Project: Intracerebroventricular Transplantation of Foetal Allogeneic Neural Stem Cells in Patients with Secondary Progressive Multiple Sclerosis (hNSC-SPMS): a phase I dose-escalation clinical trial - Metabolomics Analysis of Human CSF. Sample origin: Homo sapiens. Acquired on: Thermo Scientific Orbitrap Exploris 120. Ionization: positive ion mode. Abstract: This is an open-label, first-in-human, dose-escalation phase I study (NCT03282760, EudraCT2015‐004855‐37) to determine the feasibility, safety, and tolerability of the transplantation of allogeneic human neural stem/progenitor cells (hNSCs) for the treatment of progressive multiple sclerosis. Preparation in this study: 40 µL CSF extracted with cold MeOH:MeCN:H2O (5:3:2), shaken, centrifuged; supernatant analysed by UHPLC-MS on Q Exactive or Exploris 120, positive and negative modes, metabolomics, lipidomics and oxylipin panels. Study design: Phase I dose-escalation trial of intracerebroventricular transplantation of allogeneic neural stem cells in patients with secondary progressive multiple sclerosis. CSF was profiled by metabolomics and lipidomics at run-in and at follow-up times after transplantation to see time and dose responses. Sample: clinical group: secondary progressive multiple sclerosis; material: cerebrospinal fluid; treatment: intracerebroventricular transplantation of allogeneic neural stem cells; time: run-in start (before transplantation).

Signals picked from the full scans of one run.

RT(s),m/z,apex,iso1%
38,146.1652,2.0e5,-
38,358.9298,1.9e5,-
38,203.2231,6.8e4,-
38,522.8999,7.4e5,32
38,590.8874,6.4e5,34
38,177.9961,2.8e5,-
38,659.8763,2.3e5,67
38,426.9175,2.0e5,-
38,334.9149,1.6e5,-
38,796.8481,1.6e5,-
38,931.8261,1.5e5,-
38,494.9048,1.5e5,-
38,402.9024,1.3e5,-
38,156.0421,1.2e5,-
38,674.8516,1.0e5,-
38,538.8772,9.2e4,-
38,773.8567,8.9e4,-
38,705.8701,5.8e4,-
38,205.9577,3.9e5,-
38,782.8507,3.8e5,60
38,817.3453,2.6e5,-
38,646.8757,2.2e5,-
38,749.3577,2.1e5,-
38,756.8445,1.9e5,49
38,152.9471,1.6e5,-
38,688.8571,1.5e5,-
38,304.8945,1.2e5,-
38,892.8202,1.1e5,-
38,92.0430,1.0e5,-
38,488.1101,7.3e4,-
39,633.1505,6.9e5,50
39,714.8631,4.7e5,58
39,220.9345,4.5e5,-
39,850.8377,3.9e5,41
39,918.8253,3.6e5,37
39,365.1936,3.4e5,24
39,411.0938,3.3e5,22
39,624.3802,3.1e5,65
39,696.8459,2.8e5,-
39,337.0750,1.6e5,-
39,858.8257,1.5e5,-
39,926.8131,1.2e5,-
39,722.8520,9.6e4,-
39,440.8698,7.3e4,-
39,794.3491,7.0e5,113
39,692.3678,6.9e5,58
39,760.3553,6.7e5,73
39,963.8163,6.1e5,-
39,726.3618,6.0e5,-
39,862.3364,5.7e5,106
39,896.3302,5.0e5,64
39,733.8480,4.8e5,-
39,424.8969,4.5e5,-
39,930.3242,4.4e5,91
39,492.8840,4.2e5,-
39,356.9101,4.1e5,-
39,327.0517,3.2e5,-
39,941.8222,3.2e5,-
39,903.8168,2.9e5,53
39,937.8099,2.8e5,-
39,908.8308,2.8e5,-
39,381.2976,2.5e5,-
39,832.8204,2.1e5,-
39,259.0640,2.0e5,-
39,83.0217,1.9e5,-
39,881.8202,1.9e5,-
39,885.3324,1.9e5,-
39,836.8299,1.8e5,-
39,298.1874,1.8e5,-
39,395.0390,1.7e5,-
39,790.8383,1.7e5,-
39,772.3545,1.6e5,-
39,734.3493,1.6e5,-
39,666.9894,1.6e5,-
39,840.3416,1.5e5,-
39,824.8319,1.4e5,-
39,195.0627,1.3e5,-
39,908.3295,1.2e5,-
39,742.8387,1.0e5,-
39,325.2350,8.0e4,-
39,288.9223,7.0e5,-
39,650.8504,6.9e5,-
39,941.3219,6.0e5,-
39,699.8540,5.4e5,-
39,161.1285,4.8e5,-
39,873.8348,4.2e5,-
39,869.8228,3.6e5,39
39,169.0948,3.3e5,-
39,964.3176,3.2e5,-
39,560.8712,3.2e5,-
39,631.8678,3.0e5,-
39,764.8334,2.7e5,-
39,707.1694,2.7e5,56
39,200.0407,2.4e5,-
39,321.2400,2.4e5,-
39,643.3649,1.9e5,-
39,900.8082,1.8e5,-
39,567.3903,1.6e5,-
39,904.3182,1.5e5,102
39,406.9524,1.4e5,-
39,768.3434,1.4e5,-
39,174.9380,5.8e5,-
39,270.9777,5.3e5,-
39,191.0767,5.3e5,-
39,185.0420,4.1e5,-
39,106.9508,4.0e5,-
39,293.2087,3.9e5,-
39,244.9236,3.4e5,-
39,183.1104,2.5e5,-
39,176.1223,1.9e5,-
39,383.2042,1.7e5,-
39,501.0869,1.6e5,-
39,427.2208,1.6e5,-
39,166.0475,1.4e5,-
39,291.1931,1.4e5,-
39,649.1246,1.2e5,-
40,135.0029,7.1e5,-
40,205.1547,4.5e5,-
40,178.0587,2.1e5,-
40,467.1023,1.3e5,-
40,262.9157,7.2e5,-
40,441.1887,2.4e5,-
40,635.1475,2.3e5,60
40,575.1057,1.5e5,-
40,179.0903,1.5e5,-
40,287.0703,1.4e5,-
40,319.2244,1.4e5,-
40,709.1676,9.8e4,-
40,150.9324,6.7e5,-
40,340.7822,7.4e5,-
40,554.6459,7.0e5,-
40,328.8024,4.9e5,-
40,374.9449,1.8e5,-
40,98.9201,1.5e5,-
41,386.7148,6.8e5,-
41,274.7918,6.1e5,-
41,316.9863,5.1e5,-
41,142.9006,4.8e5,-
41,328.7563,4.7e5,-
41,212.8389,4.0e5,-
41,214.8360,3.6e5,-
41,612.5610,3.6e5,-
41,626.5381,2.7e5,-
41,487.1089,2.7e5,-
41,728.4781,2.3e5,-
41,259.0278,2.0e5,-
41,544.7836,1.9e5,-
41,778.4485,7.5e5,-
41,424.8719,7.1e5,-
41,170.0923,7.1e5,-
41,544.6169,6.9e5,-
41,564.5851,6.8e5,-
41,846.5883,6.7e5,-
41,482.8306,6.6e5,-
41,450.6649,6.1e5,-
41,156.0767,5.9e5,-
41,378.7291,5.9e5,-
41,798.4168,5.9e5,-
41,724.4840,5.8e5,-
41,786.6333,5.6e5,-
41,540.7893,5.2e5,-
41,848.5856,5.1e5,-
41,722.4871,5.1e5,-
41,622.5439,5.0e5,-
41,566.5822,5.0e5,-
41,444.6736,5.0e5,-
41,250.9959,5.0e5,-
41,508.6235,4.9e5,-
41,422.8748,4.7e5,-
41,800.4133,4.5e5,-
41,484.8274,4.4e5,-
41,730.6715,4.4e5,-
41,902.5502,4.2e5,-
41,480.8335,4.1e5,-
41,788.4335,4.0e5,-
41,542.7865,4.0e5,-
41,562.5880,3.9e5,-
41,426.8689,3.8e5,-
41,904.5469,3.8e5,-
41,602.5759,3.8e5,-
41,185.0322,3.5e5,-
41,720.4899,3.5e5,-
41,600.7450,3.2e5,-
41,504.8717,3.2e5,-
41,496.6435,3.2e5,-
41,898.3600,3.0e5,-
41,368.9102,2.9e5,-
41,658.7051,2.6e5,-
41,170.9697,2.2e5,-
41,660.7008,1.9e5,-
41,602.7421,1.8e5,-
41,328.9986,1.8e5,-
41,486.8248,1.7e5,-
41,198.0848,1.6e5,-
41,150.0138,9.3e4,-
41,844.5914,7.4e5,-
41,498.8367,6.7e5,-
41,164.0294,5.9e5,-
41,145.0490,5.8e5,-
41,728.6746,5.4e5,-
